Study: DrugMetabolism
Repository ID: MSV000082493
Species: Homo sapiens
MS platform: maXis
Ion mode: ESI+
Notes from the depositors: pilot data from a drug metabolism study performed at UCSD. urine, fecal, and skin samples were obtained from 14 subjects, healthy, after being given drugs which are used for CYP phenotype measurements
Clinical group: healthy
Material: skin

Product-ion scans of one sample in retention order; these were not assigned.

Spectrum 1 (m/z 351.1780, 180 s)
351.181: 100
349.203: 24
349.163: 35
334.213: 5
333.211: 11
293.131: 11
289.236: 4
278.106: 6
277.103: 18
273.110: 4
271.105: 5
236.094: 13
235.095: 52
208.109: 5

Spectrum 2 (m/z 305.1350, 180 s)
305.136: 100
303.146: 14
303.113: 17
288.133: 9
245.027: 8
237.015: 8
231.174: 8
218.129: 9
209.096: 8
190.121: 9
153.094: 9
149.101: 8
105.024: 10
95.043: 9

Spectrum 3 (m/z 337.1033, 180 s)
337.104: 100
335.183: 17
307.114: 1
265.105: 1

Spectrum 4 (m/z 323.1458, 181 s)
323.144: 100
321.167: 20
321.120: 14
289.129: 9
288.155: 8
278.164: 10
265.136: 10
239.088: 8
219.131: 8
183.118: 8
174.973: 8
165.118: 9
146.066: 12
141.089: 9

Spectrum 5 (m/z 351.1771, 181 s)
351.179: 100
349.196: 28
349.170: 17
334.161: 7
333.199: 12
308.106: 6
293.130: 7
277.101: 10
275.125: 8
256.102: 7
235.092: 46
219.042: 6
209.111: 5
193.139: 6

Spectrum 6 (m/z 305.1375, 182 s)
305.135: 100
303.128: 4
270.214: 5
258.116: 4
215.109: 4
204.140: 5
193.121: 4
191.179: 4
181.088: 4
165.048: 4
156.104: 5
131.044: 4
113.067: 4
107.046: 6

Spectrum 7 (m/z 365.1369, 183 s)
365.136: 100
363.216: 5
363.180: 9
347.156: 2
345.170: 2
341.134: 2
307.150: 2
260.113: 1
249.119: 1
235.132: 1
230.046: 2
215.019: 2
212.085: 2
194.077: 1

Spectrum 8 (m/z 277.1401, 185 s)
277.143: 100
275.276: 9
256.999: 9
256.082: 7
255.014: 6
237.077: 6
185.130: 6
179.125: 6
166.060: 6
160.054: 6
107.066: 9
105.032: 7
95.086: 9
79.048: 6

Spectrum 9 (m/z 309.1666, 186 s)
309.167: 100
307.189: 13
307.152: 22
293.210: 7
293.188: 8
291.158: 11
245.045: 16
240.097: 7
223.094: 7
208.047: 7
207.096: 10
181.118: 9
165.119: 7
141.090: 7

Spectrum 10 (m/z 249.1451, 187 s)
249.144: 100
239.115: 3
216.101: 4
211.029: 3
205.099: 3
205.039: 3
203.065: 3
197.042: 3
191.139: 4
171.029: 3
169.033: 3
160.995: 3
141.051: 3
84.955: 3

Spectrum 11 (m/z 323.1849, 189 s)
323.183: 100
321.203: 8
321.170: 19
303.080: 8
299.052: 16
296.101: 8
249.142: 23
221.116: 8
193.084: 10
163.076: 8
163.055: 7
145.096: 7
139.075: 6
123.037: 13

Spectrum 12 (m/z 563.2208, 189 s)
561.283: 9
559.895: 11
466.121: 8
403.993: 8
338.107: 30
337.105: 100
335.182: 10
332.104: 9
249.150: 16
249.109: 11
233.077: 9
199.130: 8
143.105: 9
89.055: 17

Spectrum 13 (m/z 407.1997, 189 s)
407.204: 100
405.224: 15
405.190: 26
389.194: 8
387.183: 7
361.207: 9
360.151: 6
353.208: 8
266.125: 6
258.053: 7
251.127: 23
225.119: 6
149.059: 7
125.095: 6

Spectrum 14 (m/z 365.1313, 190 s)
365.137: 100
363.217: 3
363.179: 8
347.178: 2
346.198: 3
335.185: 2
279.085: 2
273.920: 2
258.141: 2
258.113: 2
249.156: 3
243.104: 2
221.117: 2
189.135: 2

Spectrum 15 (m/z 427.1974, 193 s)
427.195: 100
425.215: 55
425.170: 13
389.204: 10
387.189: 9
351.219: 9
336.223: 11
335.219: 11
313.666: 11
309.138: 10
217.071: 9
189.128: 13
156.012: 10
143.105: 14

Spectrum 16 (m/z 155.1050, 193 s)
155.103: 96
138.098: 10
137.095: 23
127.108: 20
119.086: 12
113.956: 13
109.096: 34
99.076: 24
99.038: 10
96.084: 14
95.080: 100
95.044: 14
93.065: 27
85.021: 15

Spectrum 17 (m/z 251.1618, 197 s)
251.162: 100
225.061: 5
217.158: 6
182.080: 7
181.073: 6
178.996: 5
174.071: 5
165.088: 5
158.972: 5
147.033: 6
139.070: 6
120.076: 5
107.081: 5
95.074: 5

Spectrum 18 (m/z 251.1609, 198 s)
251.162: 100
249.147: 2
243.107: 3
232.072: 2
229.112: 3
208.104: 2
207.136: 3
205.157: 3
177.074: 2
155.109: 4
137.093: 3
124.059: 3
113.093: 2
81.067: 2

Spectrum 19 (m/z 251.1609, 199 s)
251.158: 100
238.099: 12
234.202: 6
233.148: 8
229.091: 6
227.063: 5
207.101: 6
205.117: 5
202.029: 5
193.086: 6
189.971: 6
176.019: 6
157.982: 6
122.067: 6

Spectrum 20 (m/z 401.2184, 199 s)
401.218: 100
399.308: 34
384.182: 10
354.997: 13
330.141: 11
296.096: 15
243.032: 10
215.036: 11
213.113: 16
191.145: 17
189.071: 11
149.056: 11
125.095: 17
97.063: 13

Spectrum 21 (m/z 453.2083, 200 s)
453.213: 84
451.268: 100
451.235: 18
451.201: 13
450.263: 10
417.271: 6
393.230: 20
393.119: 7
335.185: 28
251.129: 6
245.104: 6
237.113: 6
209.076: 7
193.129: 10

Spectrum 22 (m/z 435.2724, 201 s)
435.273: 100
433.251: 34
433.223: 20
417.279: 6
401.222: 7
319.158: 6
297.178: 5
296.098: 5
295.178: 5
261.106: 6
231.124: 8
227.129: 7
213.114: 6
175.103: 4

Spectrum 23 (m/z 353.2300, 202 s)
353.230: 100
351.213: 13
333.198: 3
315.034: 2
306.135: 2
288.155: 2
287.120: 2
263.150: 2
226.127: 2
216.114: 2
204.105: 3
195.101: 2
111.078: 2
99.041: 6

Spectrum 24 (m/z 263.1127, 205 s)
263.116: 24
261.109: 100
95.045: 3

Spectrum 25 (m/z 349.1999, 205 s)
349.198: 100
347.154: 4
347.123: 4
280.107: 4
278.204: 3
273.187: 3
191.111: 4
187.144: 3
183.074: 4
173.113: 4
158.009: 4
157.126: 3
155.107: 5
111.052: 3

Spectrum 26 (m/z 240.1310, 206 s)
164.076: 6
163.073: 100
123.041: 2
117.088: 13
105.030: 23

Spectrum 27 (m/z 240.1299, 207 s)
164.076: 11
163.073: 100
123.039: 3
117.088: 10
105.029: 23

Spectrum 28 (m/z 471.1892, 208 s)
469.285: 10
355.140: 9
311.270: 7
301.092: 7
262.111: 17
261.108: 100
233.075: 14
219.976: 7
214.112: 7
194.125: 6
165.090: 7
125.096: 6
117.072: 7
114.131: 7

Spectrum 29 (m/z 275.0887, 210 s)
275.090: 100
268.151: 17
257.961: 9
255.117: 9
230.094: 10
205.078: 10
193.063: 9
183.172: 11
177.026: 11
167.071: 10
153.091: 12
137.129: 10
125.098: 9
99.982: 10

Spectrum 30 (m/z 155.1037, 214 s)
155.104: 43
139.108: 4
137.093: 57
131.961: 3
127.109: 5
113.960: 8
113.059: 6
111.041: 5
110.101: 4
109.096: 100
109.060: 3
95.081: 3
93.016: 5
81.027: 10

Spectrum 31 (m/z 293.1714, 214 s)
293.172: 100
277.226: 15
249.086: 8
235.127: 19
226.084: 8
209.119: 9
183.095: 17
167.079: 8
164.019: 15
145.096: 8
127.071: 11
123.037: 23
99.075: 9
93.064: 15

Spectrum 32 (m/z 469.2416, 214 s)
469.241: 100
467.273: 32
467.219: 15
466.246: 11
449.318: 13
449.252: 12
367.114: 10
347.196: 12
342.146: 12
262.110: 11
261.115: 27
259.089: 16
157.087: 11
123.038: 11

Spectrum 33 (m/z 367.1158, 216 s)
367.117: 11
365.235: 12
365.193: 15
365.136: 100
349.209: 5
346.220: 4
330.042: 3
311.282: 5
273.061: 3
244.111: 3
236.094: 3
145.027: 4
135.113: 3
105.032: 3

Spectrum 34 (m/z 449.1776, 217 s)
449.179: 100
447.234: 7
446.232: 4
429.251: 14
412.238: 4
351.208: 4
333.091: 4
259.154: 5
245.137: 8
241.148: 5
241.126: 4
227.126: 14
189.109: 4
133.062: 8

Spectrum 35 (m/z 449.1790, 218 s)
449.178: 100
447.238: 12
447.192: 5
430.248: 3
429.235: 2
351.212: 4
333.094: 4
297.136: 2
263.128: 2
241.138: 3
209.119: 3
167.108: 2
135.113: 2
133.061: 9

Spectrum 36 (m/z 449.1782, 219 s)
449.178: 100
447.260: 20
446.341: 8
429.231: 11
428.198: 7
403.266: 8
358.165: 7
302.158: 7
273.169: 10
195.098: 7
193.086: 8
149.055: 25
149.018: 16
89.055: 17

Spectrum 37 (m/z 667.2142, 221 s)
665.455: 3
665.341: 4
663.393: 3
355.111: 6
354.104: 27
353.175: 2
353.100: 100
351.200: 2
338.107: 17
337.104: 56
313.071: 2

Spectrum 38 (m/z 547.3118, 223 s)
545.348: 21
545.280: 11
512.298: 9
511.288: 13
355.215: 11
338.111: 9
337.102: 100
307.155: 9
267.160: 8
261.103: 14
245.130: 9
233.073: 11
231.118: 23
213.108: 15

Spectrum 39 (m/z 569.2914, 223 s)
569.295: 100
567.356: 21
567.307: 27
567.267: 21
566.581: 11
566.362: 45
537.281: 14
525.239: 13
401.228: 11
381.187: 12
353.103: 17
313.176: 13
251.109: 12
131.095: 12

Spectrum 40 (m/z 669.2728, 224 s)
669.273: 41
667.337: 8
665.370: 4
610.269: 5
609.250: 21
444.146: 4
355.109: 4
354.099: 17
353.101: 80
338.200: 5
338.106: 16
337.199: 8
337.104: 100
227.130: 4

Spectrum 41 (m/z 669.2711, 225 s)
669.268: 100
666.372: 8
610.253: 14
609.250: 34
549.236: 12
489.191: 9
431.218: 7
365.144: 12
353.095: 14
338.107: 15
337.106: 50
321.132: 8
274.272: 7
250.162: 8

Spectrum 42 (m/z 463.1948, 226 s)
463.195: 100
461.248: 13
419.658: 4
367.182: 5
347.183: 4
327.032: 3
295.237: 3
289.161: 4
247.092: 3
223.033: 4
215.098: 4
209.092: 3
121.093: 5
83.050: 5

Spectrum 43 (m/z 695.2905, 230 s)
695.287: 100
693.419: 12
693.369: 12
692.332: 8
635.256: 8
576.259: 9
515.222: 9
383.142: 10
382.202: 7
353.229: 7
337.100: 9
261.122: 8
254.167: 10
151.069: 6

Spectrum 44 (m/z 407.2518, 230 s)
407.253: 100
405.269: 13
405.224: 25
405.175: 12
389.241: 43
369.657: 10
350.128: 10
347.082: 11
313.166: 13
257.041: 14
167.110: 16
164.985: 13
163.062: 11
121.037: 29

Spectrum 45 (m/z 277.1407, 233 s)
277.139: 100
275.267: 6
263.038: 5
235.131: 10
235.105: 4
194.102: 7
193.129: 5
192.057: 6
172.097: 6
161.962: 5
158.091: 5
151.108: 5
107.078: 4
85.061: 5

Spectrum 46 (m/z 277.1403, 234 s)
277.142: 100
275.091: 4
248.110: 4
231.903: 5
221.119: 4
212.204: 4
207.117: 4
197.010: 4
145.045: 4
115.074: 5
107.077: 4
99.073: 4
99.008: 5
81.063: 4

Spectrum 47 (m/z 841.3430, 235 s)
841.345: 100
839.368: 7
837.512: 7
781.323: 31
721.309: 13
664.660: 6
523.180: 7
439.226: 7
334.301: 8
331.198: 7
251.164: 9
205.092: 7
183.121: 7
125.093: 6

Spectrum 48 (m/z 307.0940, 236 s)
307.093: 100
305.163: 13
291.187: 6
289.185: 6
263.081: 20
259.188: 5
256.106: 5
245.065: 7
227.058: 6
203.110: 5
199.066: 4
195.092: 4
132.044: 4
109.099: 4

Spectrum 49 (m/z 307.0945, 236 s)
307.097: 100
305.155: 25
301.101: 9
291.194: 10
275.131: 14
268.010: 9
245.072: 14
236.105: 9
234.113: 10
232.104: 9
183.121: 8
151.107: 9
125.094: 11
105.033: 11

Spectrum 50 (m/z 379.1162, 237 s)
379.115: 100
377.220: 14
375.192: 4
366.991: 4
361.225: 4
333.658: 3
333.125: 4
294.022: 4
292.142: 3
229.071: 4
217.160: 3
181.121: 4
105.031: 3
89.054: 4

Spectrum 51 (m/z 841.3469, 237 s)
841.348: 100
839.427: 6
810.475: 5
782.327: 14
781.327: 26
723.324: 7
721.304: 9
682.865: 5
656.546: 4
541.240: 4
413.196: 4
399.204: 4
339.195: 5
167.086: 7

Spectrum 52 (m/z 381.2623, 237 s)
381.259: 100
379.265: 16
379.214: 10
345.142: 8
339.201: 8
227.128: 7
223.128: 6
210.116: 9
201.122: 8
201.033: 8
196.068: 8
143.052: 9
105.065: 6
97.096: 9

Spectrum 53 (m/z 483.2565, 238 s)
483.260: 100
481.253: 11
480.299: 6
465.273: 6
442.190: 7
355.182: 6
337.155: 5
309.360: 5
295.192: 6
249.142: 6
245.190: 5
244.029: 7
213.132: 6
211.170: 5

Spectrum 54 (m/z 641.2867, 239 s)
641.285: 100
639.380: 10
639.322: 17
639.272: 22
638.373: 8
625.284: 8
453.249: 9
437.220: 8
365.156: 9
337.109: 20
245.064: 12
227.127: 21
201.139: 8
125.092: 14

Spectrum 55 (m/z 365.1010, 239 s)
365.103: 100
363.264: 4
363.217: 5
346.246: 3
338.167: 3
321.155: 3
311.138: 3
283.041: 4
255.059: 4
237.067: 3
231.201: 4
211.096: 3
175.099: 3
135.113: 3

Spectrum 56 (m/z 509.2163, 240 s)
509.215: 100
507.326: 12
507.291: 38
507.243: 10
506.323: 10
439.230: 8
391.221: 9
357.241: 9
349.165: 8
340.165: 9
295.199: 9
237.118: 8
199.155: 8
127.109: 8

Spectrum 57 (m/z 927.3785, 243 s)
927.382: 100
923.500: 5
868.386: 7
867.366: 24
766.352: 4
727.228: 5
687.294: 5
593.251: 4
551.260: 5
539.353: 4
303.189: 4
263.181: 4
190.165: 4
152.962: 4

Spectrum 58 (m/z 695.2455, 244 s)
693.407: 6
693.349: 6
692.376: 4
691.397: 5
383.240: 4
382.135: 26
381.132: 100
353.187: 3
338.108: 5
337.229: 3
337.102: 13
336.221: 3
335.216: 6
267.124: 3

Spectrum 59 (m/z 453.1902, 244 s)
453.190: 100
451.261: 15
441.048: 9
371.199: 7
369.167: 7
369.026: 7
367.154: 6
357.144: 6
332.156: 6
297.112: 8
226.149: 6
149.059: 6
133.090: 6
83.084: 8

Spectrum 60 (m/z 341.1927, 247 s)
341.192: 100
339.257: 19
339.198: 11
339.173: 10
339.106: 28
325.198: 18
265.964: 9
239.108: 9
213.122: 11
164.077: 14
163.074: 53
161.056: 11
153.090: 12
105.035: 20
